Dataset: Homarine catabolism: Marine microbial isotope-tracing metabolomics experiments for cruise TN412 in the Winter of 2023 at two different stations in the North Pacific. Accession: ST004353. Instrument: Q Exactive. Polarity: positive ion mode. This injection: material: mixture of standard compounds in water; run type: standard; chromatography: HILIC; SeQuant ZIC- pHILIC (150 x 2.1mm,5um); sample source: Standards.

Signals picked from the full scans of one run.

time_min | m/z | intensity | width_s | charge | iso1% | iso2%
8.63 | 391.624 | 3.6e4 | 8 | - | - | -
8.63 | 109.029 | 3.0e4 | 17 | - | - | -
8.63 | 178.986 | 2.7e4 | 13 | - | - | -
8.63 | 112.025 | 2.6e4 | 12 | - | - | -
8.63 | 151.097 | 2.4e4 | 7 | - | - | -
8.64 | 117.102 | 1.8e5 | 3 | - | - | -
8.64 | 85.077 | 1.7e5 | 4 | - | - | -
8.64 | 103.087 | 1.7e5 | 4 | - | - | -
8.64 | 62.982 | 1.4e5 | 8 | - | - | -
8.64 | 73.077 | 1.3e5 | 5 | - | - | -
8.64 | 269.035 | 1.3e5 | 90 | - | - | -
8.64 | 117.066 | 1.3e5 | 4 | - | - | -
8.64 | 141.113 | 1.1e5 | 5 | - | - | -
8.64 | 89.072 | 9.1e4 | 20 | - | - | -
8.64 | 140.082 | 7.6e4 | 5 | - | - | -
8.64 | 109.076 | 7.2e4 | 5 | - | - | -
8.64 | 113.071 | 7.2e4 | 6 | - | - | -
8.64 | 128.082 | 5.7e4 | 8 | - | - | -
8.64 | 160.097 | 5.3e4 | 9 | - | - | -
8.64 | 97.040 | 4.9e4 | 28 | - | - | -
8.64 | 165.114 | 4.9e4 | 45 | - | - | -
8.64 | 297.049 | 4.8e4 | 9 | - | - | -
8.64 | 145.097 | 4.6e4 | 5 | - | - | -
8.64 | 99.092 | 4.6e4 | 19 | - | - | -
8.64 | 112.421 | 4.6e4 | 31 | - | - | -
8.64 | 256.059 | 4.1e4 | 20 | - | - | -
8.64 | 313.996 | 4.0e4 | 6 | - | - | -
8.64 | 60.058 | 3.7e4 | 15 | - | - | -
8.64 | 222.113 | 3.6e4 | 23 | - | - | -
8.64 | 141.066 | 3.6e4 | 20 | - | - | -
8.64 | 138.066 | 3.5e4 | 8 | - | - | -
8.64 | 170.129 | 3.5e4 | 11 | - | - | -
8.64 | 112.076 | 2.8e4 | 6 | - | - | -
8.64 | 357.098 | 2.8e4 | 6 | - | - | -
8.64 | 183.161 | 2.5e4 | 11 | - | - | -
8.64 | 141.051 | 2.4e4 | 6 | - | - | -
8.64 | 93.045 | 2.3e4 | 8 | - | - | -
8.66 | 114.128 | 4.5e4 | 8 | - | - | -
8.67 | 537.188 | 6.5e4 | 13 | - | - | -
8.67 | 259.148 | 6.5e4 | 17 | - | - | -
8.67 | 399.109 | 5.0e4 | 25 | - | - | -
8.67 | 199.181 | 3.4e4 | 12 | - | - | -
8.67 | 63.064 | 2.9e4 | 28 | - | - | -
8.67 | 124.035 | 2.4e4 | 13 | - | - | -
8.67 | 89.035 | 2.3e4 | 5 | - | - | -
8.69 | 284.295 | 7.5e4 | 22 | - | - | -
8.69 | 140.107 | 4.7e4 | 37 | - | - | -
8.69 | 166.975 | 4.0e4 | 14 | - | - | -
8.69 | 149.060 | 3.6e4 | 14 | - | - | -
8.69 | 148.097 | 3.5e4 | 8 | - | - | -
8.69 | 315.301 | 3.3e4 | 7 | - | - | -
8.70 | 537.205 | 1.3e5 | 10 | - | - | -
8.70 | 355.136 | 1.3e5 | 14 | - | - | -
8.70 | 112.087 | 8.2e4 | 29 | - | - | -
8.70 | 107.071 | 4.5e4 | 108 | - | - | -
8.70 | 384.359 | 3.8e4 | 6 | - | - | -
8.70 | 251.055 | 2.9e4 | 6 | - | - | -
8.70 | 112.175 | 2.9e4 | 13 | - | - | -
8.70 | 97.065 | 2.5e4 | 4 | - | - | -
8.72 | 175.071 | 4.6e4 | 12 | - | - | -
8.72 | 446.168 | 3.0e4 | 15 | - | - | -
8.73 | 142.086 | 6.6e4 | 25 | - | - | -
8.73 | 144.928 | 3.6e4 | 10 | - | - | -
8.73 | 153.077 | 2.9e4 | 8 | - | - | -
8.75 | 511.190 | 4.7e4 | 11 | - | - | -
8.75 | 532.440 | 4.2e4 | 83 | - | - | -
8.75 | 340.348 | 4.2e4 | 7 | - | - | -
8.75 | 228.232 | 3.8e4 | 91 | - | - | -
8.75 | 170.027 | 2.9e4 | 10 | - | - | -
8.76 | 158.154 | 4.0e4 | 82 | - | - | -
8.76 | 172.097 | 3.0e4 | 5 | - | - | -
8.78 | 525.134 | 5.2e4 | 10 | - | - | -
8.78 | 130.086 | 4.0e4 | 7 | - | - | -
8.78 | 283.052 | 3.9e4 | 15 | - | - | -
8.78 | 291.069 | 3.5e4 | 31 | - | - | -
8.79 | 223.101 | 1.7e5 | 16 | - | - | -
8.79 | 288.057 | 1.6e5 | 15 | - | - | -
8.79 | 109.029 | 4.2e4 | 8 | - | - | -
8.81 | 494.074 | 1.3e5 | 14 | - | - | -
8.81 | 478.166 | 1.1e5 | 18 | - | - | -
8.81 | 98.061 | 8.7e4 | 42 | - | - | -
8.81 | 279.159 | 7.0e4 | 59 | - | - | -
8.81 | 200.122 | 5.3e4 | 12 | - | - | -
8.81 | 290.269 | 4.9e4 | 97 | - | - | -
8.81 | 127.039 | 4.6e4 | 7 | - | - | -
8.81 | 77.039 | 3.4e4 | 39 | - | - | -
8.82 | 539.132 | 4.4e4 | 14 | - | - | -
8.82 | 226.180 | 4.1e4 | 87 | - | - | -
8.82 | 98.985 | 4.0e4 | 19 | - | - | -
8.84 | 267.155 | 1.6e5 | 15 | - | - | -
8.84 | 245.090 | 1.1e5 | 14 | - | - | -
8.84 | 111.744 | 3.6e4 | 9 | - | - | -
8.85 | 94.041 | 1.7e5 | 12 | - | - | -
8.85 | 161.096 | 8.7e4 | 27 | - | - | -
8.85 | 135.102 | 5.4e4 | 21 | - | - | -
8.85 | 150.027 | 4.0e4 | 16 | - | - | -
8.85 | 92.071 | 3.0e4 | 9 | - | - | -
8.85 | 355.368 | 2.9e4 | 50 | - | - | -
8.87 | 465.186 | 1.7e5 | 10 | - | - | -
8.87 | 130.050 | 6.2e4 | 17 | - | - | -
8.87 | 97.029 | 5.8e4 | 13 | - | - | -
8.87 | 177.055 | 5.8e4 | 44 | - | - | -
8.87 | 163.075 | 4.3e4 | 77 | - | - | -
8.87 | 129.077 | 4.1e4 | 74 | - | - | -
8.88 | 105.074 | 1.6e5 | 11 | - | - | -
8.88 | 189.087 | 9.9e4 | 13 | - | - | -
8.88 | 84.045 | 7.1e4 | 30 | - | - | -
8.88 | 270.148 | 6.2e4 | 24 | - | - | -
8.88 | 329.280 | 5.2e4 | 29 | - | - | -
8.88 | 216.095 | 5.0e4 | 29 | - | - | -
8.88 | 343.296 | 4.3e4 | 5 | - | - | -
8.88 | 267.071 | 4.1e4 | 14 | - | - | -
8.88 | 149.060 | 3.6e4 | 24 | - | - | -
8.88 | 155.107 | 2.4e4 | 10 | - | - | -
8.90 | 105.070 | 1.7e5 | 5 | - | - | -
8.90 | 85.077 | 1.3e5 | 7 | - | - | -
8.90 | 302.146 | 1.3e5 | 13 | - | - | -
8.90 | 168.069 | 1.2e5 | 5 | - | - | -
8.90 | 117.066 | 9.7e4 | 7 | - | - | -
8.90 | 157.097 | 8.9e4 | 22 | - | - | -
8.90 | 69.045 | 8.6e4 | 4 | - | - | -
8.90 | 109.076 | 7.7e4 | 7 | - | - | -
8.90 | 110.072 | 7.0e4 | 13 | - | - | -
8.90 | 324.077 | 5.5e4 | 59 | - | - | -
8.90 | 141.114 | 5.5e4 | 4 | - | - | -
8.90 | 215.088 | 4.5e4 | 7 | - | - | -
8.90 | 167.154 | 4.0e4 | 10 | - | - | -
8.90 | 110.061 | 4.0e4 | 43 | - | - | -
8.90 | 160.097 | 3.9e4 | 31 | - | - | -
8.91 | 360.987 | 3.9e4 | 13 | - | - | -
8.91 | 91.042 | 3.9e4 | 12 | - | - | -
8.91 | 284.047 | 3.3e4 | 8 | - | - | -
8.93 | 60.058 | 4.3e4 | 12 | - | - | -
8.95 | 89.060 | 2.7e4 | 10 | - | - | -
8.96 | 102.128 | 1.1e5 | 13 | - | - | -
8.96 | 110.035 | 8.3e4 | 4 | - | - | -
8.96 | 195.123 | 3.3e4 | 20 | - | - | -
8.96 | 148.039 | 3.2e4 | 11 | - | - | -
8.96 | 170.027 | 2.5e4 | 5 | - | - | -
8.98 | 169.123 | 3.2e4 | 8 | - | - | -
8.99 | 467.148 | 5.4e4 | 13 | - | - | -
8.99 | 310.310 | 2.4e4 | 7 | - | - | -
8.99 | 141.051 | 2.4e4 | 11 | - | - | -
9.01 | 228.123 | 3.3e4 | 20 | - | - | -
9.02 | 363.144 | 6.1e4 | 11 | - | - | -
9.02 | 383.400 | 5.5e4 | 112 | - | - | -
9.02 | 218.003 | 3.6e4 | 11 | - | - | -
9.02 | 60.058 | 3.3e4 | 14 | - | - | -
9.02 | 127.087 | 2.4e4 | 17 | - | - | -
9.04 | 102.128 | 1.2e5 | 7 | - | - | -
9.04 | 341.062 | 4.6e4 | 11 | - | - | -
9.04 | 407.108 | 4.6e4 | 10 | - | - | -
9.04 | 141.113 | 3.5e4 | 34 | - | - | -
9.04 | 140.986 | 3.2e4 | 11 | - | - | -
9.04 | 128.082 | 2.7e4 | 7 | - | - | -
9.05 | 113.109 | 1.7e5 | 98 | - | - | -
9.05 | 196.021 | 1.6e5 | 13 | - | - | -
9.05 | 385.127 | 1.4e5 | 13 | - | - | -
9.05 | 213.110 | 1.2e5 | 11 | - | - | -
9.05 | 175.036 | 1.0e5 | 8 | - | - | -
9.05 | 215.065 | 9.7e4 | 10 | - | - | -
9.05 | 241.003 | 5.1e4 | 28 | - | - | -
9.05 | 192.011 | 4.0e4 | 10 | - | - | -
9.05 | 596.214 | 3.6e4 | 5 | - | - | -
9.05 | 112.024 | 2.7e4 | 9 | - | - | -
9.07 | 95.061 | 1.5e5 | 68 | - | - | -
9.07 | 110.035 | 1.3e5 | 10 | - | - | -
9.07 | 105.070 | 1.1e5 | 29 | - | - | -
9.07 | 153.041 | 9.3e4 | 13 | - | - | -
9.07 | 234.185 | 4.1e4 | 37 | - | - | -
9.07 | 207.018 | 3.0e4 | 38 | - | - | -
9.08 | 143.040 | 7.6e4 | 82 | - | - | -
9.08 | 77.039 | 3.9e4 | 16 | - | - | -
9.08 | 219.047 | 3.4e4 | 26 | - | - | -
9.08 | 134.063 | 2.9e4 | 6 | - | - | -
9.11 | 360.987 | 3.9e4 | 12 | - | - | -
9.11 | 160.023 | 3.0e4 | 18 | - | - | -
9.13 | 193.095 | 1.1e5 | 35 | - | - | -
9.13 | 212.033 | 1.0e5 | 28 | - | - | -
9.13 | 356.989 | 4.1e4 | 18 | - | - | -
9.13 | 257.267 | 3.4e4 | 46 | - | - | -
9.13 | 251.223 | 3.2e4 | 6 | - | - | -
9.13 | 362.984 | 2.8e4 | 7 | - | - | -
9.14 | 230.248 | 3.5e4 | 19 | - | - | -
9.14 | 124.041 | 3.0e4 | 19 | - | - | -
9.16 | 126.055 | 9.9e4 | 6 | - | - | -
9.16 | 545.999 | 3.1e4 | 19 | - | - | -
9.17 | 77.039 | 3.9e4 | 23 | - | - | -
9.17 | 266.062 | 3.9e4 | 18 | - | - | -
9.17 | 278.903 | 2.9e4 | 9 | - | - | -
9.17 | 96.958 | 2.5e4 | 11 | - | - | -
9.19 | 112.062 | 4.7e4 | 18 | - | - | -
9.19 | 246.084 | 3.2e4 | 34 | - | - | -
9.19 | 333.169 | 2.9e4 | 7 | - | - | -
9.19 | 252.025 | 2.9e4 | 14 | - | - | -
9.19 | 119.040 | 2.6e4 | 8 | - | - | -
9.19 | 115.076 | 2.4e4 | 10 | - | - | -
9.21 | 150.078 | 7.4e4 | 9 | - | - | -
9.22 | 126.055 | 9.4e4 | 24 | - | - | -
9.22 | 122.097 | 7.1e4 | 51 | - | - | -
9.22 | 291.069 | 6.0e4 | 30 | - | - | -
9.22 | 354.099 | 3.9e4 | 21 | - | - | -
9.22 | 351.937 | 2.7e4 | 7 | - | - | -
9.24 | 60.058 | 3.4e4 | 10 | - | - | -
9.24 | 162.076 | 2.7e4 | 7 | - | - | -
9.25 | 166.975 | 6.6e4 | 21 | - | - | -
9.25 | 384.359 | 3.0e4 | 11 | - | - | -
9.25 | 149.117 | 2.9e4 | 36 | - | - | -
9.25 | 106.075 | 2.7e4 | 8 | - | - | -
9.25 | 112.200 | 2.3e4 | 22 | - | - | -
9.27 | 312.041 | 9.7e4 | 80 | - | - | -
9.27 | 339.621 | 6.4e4 | 24 | - | - | -
9.27 | 319.055 | 3.2e4 | 28 | - | - | -
9.27 | 114.128 | 3.1e4 | 33 | - | - | -
9.27 | 492.324 | 2.9e4 | 8 | - | - | -
9.27 | 141.051 | 2.8e4 | 24 | - | - | -
9.27 | 178.986 | 2.7e4 | 14 | - | - | -
9.27 | 92.071 | 2.6e4 | 12 | - | - | -
9.27 | 251.223 | 2.6e4 | 8 | - | - | -
9.27 | 183.102 | 2.5e4 | 13 | - | - | -
9.28 | 294.952 | 7.1e4 | 19 | - | - | -
9.28 | 283.150 | 3.3e4 | 13 | - | - | -
9.28 | 87.056 | 2.7e4 | 19 | - | - | -
9.28 | 142.004 | 2.7e4 | 18 | - | - | -
9.30 | 144.928 | 5.5e4 | 19 | - | - | -
9.30 | 297.049 | 4.4e4 | 58 | - | - | -
9.30 | 290.035 | 3.4e4 | 21 | - | - | -
9.30 | 452.880 | 2.5e4 | 10 | - | - | -
9.31 | 456.170 | 7.4e4 | 54 | - | - | -
9.31 | 256.059 | 6.2e4 | 26 | - | - | -
9.31 | 341.104 | 5.6e4 | 87 | - | - | -
9.31 | 93.041 | 4.9e4 | 68 | - | - | -
9.31 | 275.091 | 3.6e4 | 21 | - | - | -
9.31 | 227.199 | 3.2e4 | 30 | - | - | -
9.31 | 122.007 | 2.7e4 | 10 | - | - | -
9.33 | 292.036 | 2.7e4 | 5 | - | - | -
9.33 | 140.986 | 2.4e4 | 12 | - | - | -
9.34 | 64.017 | 4.7e4 | 15 | - | - | -
9.34 | 140.107 | 3.6e4 | 54 | - | - | -
9.34 | 193.002 | 3.1e4 | 23 | - | - | -
9.34 | 216.067 | 3.1e4 | 26 | - | - | -
9.34 | 90.055 | 2.9e4 | 8 | - | - | -
9.34 | 125.038 | 2.7e4 | 14 | - | - | -
9.34 | 84.081 | 2.6e4 | 8 | - | - | -
9.34 | 170.129 | 2.5e4 | 9 | - | - | -
9.36 | 446.168 | 3.7e4 | 19 | - | - | -
9.36 | 89.060 | 3.6e4 | 22 | - | - | -
9.36 | 162.929 | 2.7e4 | 19 | - | - | -
9.38 | 392.288 | 5.1e4 | 20 | - | - | -
9.38 | 251.054 | 4.5e4 | 24 | - | - | -
9.38 | 128.082 | 3.1e4 | 33 | - | - | -
9.38 | 89.080 | 2.9e4 | 9 | - | - | -
9.38 | 154.086 | 2.7e4 | 16 | - | - | -
9.38 | 265.104 | 2.7e4 | 16 | - | - | -
9.38 | 186.185 | 2.5e4 | 10 | - | - | -
9.39 | 139.050 | 4.9e4 | 42 | - | - | -
9.39 | 399.109 | 4.5e4 | 41 | - | - | -
9.39 | 167.107 | 3.1e4 | 22 | - | - | -
9.39 | 109.076 | 2.9e4 | 7 | - | - | -
9.41 | 395.089 | 1.2e5 | 15 | - | - | -
9.41 | 261.121 | 5.5e4 | 44 | - | - | -
9.41 | 405.091 | 4.5e4 | 14 | - | - | -
9.41 | 154.134 | 4.5e4 | 11 | - | - | -
9.42 | 225.028 | 3.6e4 | 10 | - | - | -
9.42 | 164.136 | 2.3e4 | 8 | - | - | -
9.44 | 198.124 | 1.7e5 | 14 | - | - | -
9.44 | 252.048 | 3.4e4 | 21 | - | - | -
9.44 | 111.081 | 3.2e4 | 23 | - | - | -
9.44 | 556.102 | 2.8e4 | 5 | - | - | -
9.44 | 160.097 | 2.7e4 | 14 | - | - | -
9.45 | 584.195 | 1.1e5 | 14 | - | - | -
9.45 | 534.120 | 9.0e4 | 8 | - | - | -
9.45 | 181.064 | 4.8e4 | 8 | - | - | -
9.45 | 442.623 | 3.7e4 | 6 | - | - | -
9.45 | 281.064 | 3.3e4 | 7 | - | - | -
9.45 | 356.990 | 3.1e4 | 5 | - | - | -
9.45 | 236.081 | 2.7e4 | 11 | - | - | -
9.45 | 259.004 | 2.7e4 | 6 | - | - | -
9.47 | 323.032 | 1.0e5 | 9 | - | - | -
9.47 | 177.994 | 8.8e4 | 8 | - | - | -
9.47 | 223.994 | 5.3e4 | 14 | - | - | -
9.47 | 522.140 | 5.2e4 | 9 | - | - | -
9.47 | 345.014 | 3.9e4 | 12 | - | - | -
9.47 | 73.065 | 3.9e4 | 35 | - | - | -
9.47 | 260.038 | 3.8e4 | 14 | - | - | -
9.47 | 130.086 | 3.8e4 | 44 | - | - | -
9.47 | 141.066 | 3.7e4 | 26 | - | - | -
9.47 | 199.976 | 3.7e4 | 11 | - | - | -
9.47 | 134.064 | 3.5e4 | 6 | - | - | -
9.47 | 484.044 | 3.2e4 | 7 | - | - | -
9.47 | 454.189 | 2.8e4 | 4 | - | - | -
9.47 | 531.069 | 2.7e4 | 9 | - | - | -
9.48 | 440.081 | 1.8e5 | 7 | - | - | -
9.48 | 383.110 | 1.5e5 | 11 | - | - | -
9.48 | 594.197 | 1.3e5 | 9 | 1 | 17 | -
9.48 | 579.111 | 1.2e5 | 6 | - | - | -
9.48 | 651.168 | 9.3e4 | 6 | - | - | -
9.48 | 509.130 | 9.1e4 | 5 | - | - | -
9.48 | 473.100 | 8.7e4 | 5 | - | - | -
9.48 | 105.070 | 8.3e4 | 12 | - | - | -
9.48 | 462.062 | 6.8e4 | 7 | - | - | -
9.48 | 115.123 | 6.4e4 | 63 | - | - | -
9.48 | 490.156 | 4.9e4 | 9 | - | - | -
9.48 | 389.081 | 4.3e4 | 10 | - | - | -
9.48 | 228.123 | 3.8e4 | 22 | - | - | -
9.48 | 157.064 | 3.7e4 | 8 | - | - | -
9.48 | 203.046 | 3.4e4 | 9 | - | - | -
9.48 | 581.107 | 2.8e4 | 5 | - | - | -
9.48 | 303.046 | 2.7e4 | 6 | - | - | -
9.50 | 185.096 | 1.1e5 | 10 | - | - | -
9.50 | 141.037 | 6.2e4 | 8 | - | - | -
9.50 | 418.098 | 6.1e4 | 9 | - | - | -
9.50 | 152.047 | 5.2e4 | 14 | - | - | -
9.50 | 361.128 | 4.8e4 | 5 | - | - | -
9.50 | 453.613 | 4.4e4 | 6 | - | - | -
9.50 | 185.997 | 2.7e4 | 5 | - | - | -
9.51 | 120.066 | 4.9e4 | 80 | - | - | -
9.51 | 201.091 | 4.2e4 | 11 | - | - | -
9.51 | 97.017 | 2.5e4 | 14 | - | - | -
9.53 | 360.987 | 4.3e4 | 24 | - | - | -
9.53 | 110.060 | 4.2e4 | 31 | - | - | -
9.53 | 353.121 | 3.7e4 | 6 | - | - | -
9.53 | 154.086 | 2.6e4 | 11 | - | - | -
9.56 | 112.062 | 9.9e4 | 19 | - | - | -
9.56 | 97.040 | 5.2e4 | 28 | - | - | -
9.56 | 392.038 | 4.3e4 | 11 | - | - | -
9.56 | 230.248 | 3.7e4 | 23 | - | - | -
9.56 | 89.080 | 2.5e4 | 7 | - | - | -
9.57 | 92.071 | 4.1e4 | 17 | - | - | -
9.57 | 294.952 | 3.7e4 | 11 | - | - | -
9.57 | 434.159 | 3.7e4 | 8 | - | - | -
9.57 | 115.095 | 3.7e4 | 28 | - | - | -
9.57 | 456.141 | 3.4e4 | 6 | - | - | -
9.57 | 76.076 | 3.3e4 | 6 | - | - | -
9.57 | 342.203 | 3.1e4 | 10 | - | - | -
9.59 | 340.011 | 5.7e4 | 7 | - | - | -
9.59 | 551.099 | 5.0e4 | 7 | - | - | -
9.59 | 199.169 | 4.7e4 | 49 | - | - | -
9.59 | 87.045 | 3.7e4 | 4 | - | - | -
9.59 | 125.038 | 3.1e4 | 16 | - | - | -
9.59 | 219.047 | 2.9e4 | 15 | - | - | -
9.59 | 95.019 | 2.8e4 | 13 | - | - | -
9.61 | 99.092 | 3.1e4 | 31 | - | - | -
9.61 | 112.174 | 2.7e4 | 7 | - | - | -
9.61 | 382.130 | 2.7e4 | 20 | - | - | -
9.62 | 222.112 | 4.2e4 | 12 | - | - | -
9.62 | 106.066 | 3.7e4 | 18 | - | - | -
9.62 | 180.045 | 3.1e4 | 19 | - | - | -
9.64 | 325.161 | 1.2e5 | 23 | - | - | -
9.64 | 412.068 | 9.7e4 | 10 | - | - | -
9.64 | 96.081 | 8.0e4 | 178 | - | - | -
9.64 | 183.161 | 5.9e4 | 38 | - | - | -
9.64 | 217.089 | 4.9e4 | 34 | - | - | -
9.64 | 422.070 | 4.6e4 | 10 | - | - | -
9.64 | 356.989 | 3.6e4 | 14 | - | - | -
9.64 | 142.123 | 3.6e4 | 14 | - | - | -
9.64 | 283.150 | 2.9e4 | 13 | - | - | -
9.65 | 333.085 | 9.6e4 | 15 | - | - | -
9.65 | 623.156 | 4.3e4 | 8 | - | - | -
9.65 | 484.073 | 4.2e4 | 12 | - | - | -
9.65 | 187.144 | 4.1e4 | 30 | - | - | -
9.67 | 150.027 | 4.4e4 | 59 | - | - | -
9.67 | 684.208 | 4.1e4 | 8 | - | - | -
9.68 | 589.251 | 9.3e4 | 9 | - | - | -
9.68 | 473.120 | 7.5e4 | 8 | - | - | -
9.68 | 106.075 | 3.9e4 | 14 | - | - | -
9.68 | 265.104 | 3.6e4 | 14 | - | - | -
9.68 | 216.955 | 3.1e4 | 9 | - | - | -
9.68 | 119.040 | 3.0e4 | 9 | - | - | -
9.70 | 387.162 | 8.7e4 | 15 | - | - | -
9.70 | 232.097 | 7.1e4 | 10 | - | - | -
9.70 | 186.091 | 6.7e4 | 9 | - | - | -
9.70 | 217.107 | 6.4e4 | 55 | - | - | -
9.70 | 105.070 | 5.8e4 | 6 | - | - | -
9.70 | 399.109 | 5.8e4 | 20 | - | - | -
9.70 | 82.066 | 5.0e4 | 39 | - | - | -
9.70 | 97.089 | 4.8e4 | 60 | - | - | -
9.70 | 176.092 | 4.3e4 | 24 | - | - | -
9.70 | 273.148 | 4.0e4 | 32 | - | - | -
9.70 | 529.202 | 3.8e4 | 11 | - | - | -
9.70 | 166.050 | 3.5e4 | 8 | - | - | -
9.70 | 96.056 | 3.3e4 | 19 | - | - | -
9.70 | 92.071 | 3.3e4 | 6 | - | - | -
9.70 | 101.060 | 2.6e4 | 23 | - | - | -
9.71 | 278.102 | 1.4e5 | 12 | - | - | -
9.71 | 111.092 | 1.4e5 | 5 | - | - | -
9.71 | 153.054 | 1.3e5 | 15 | - | - | -
9.71 | 339.093 | 1.3e5 | 17 | - | - | -
9.71 | 150.078 | 1.0e5 | 8 | - | - | -
9.71 | 136.022 | 8.9e4 | 72 | - | - | -
9.71 | 126.066 | 8.5e4 | 5 | - | - | -
9.71 | 121.084 | 8.3e4 | 12 | - | - | -
9.71 | 97.077 | 7.9e4 | 7 | - | - | -
9.71 | 101.071 | 7.5e4 | 5 | - | - | -
9.71 | 126.055 | 7.4e4 | 6 | - | - | -
9.71 | 495.102 | 6.8e4 | 8 | - | - | -
9.71 | 153.139 | 4.5e4 | 8 | - | - | -
9.71 | 361.075 | 3.9e4 | 20 | - | - | -
9.71 | 87.056 | 3.7e4 | 16 | - | - | -
9.71 | 113.071 | 3.5e4 | 8 | - | - | -
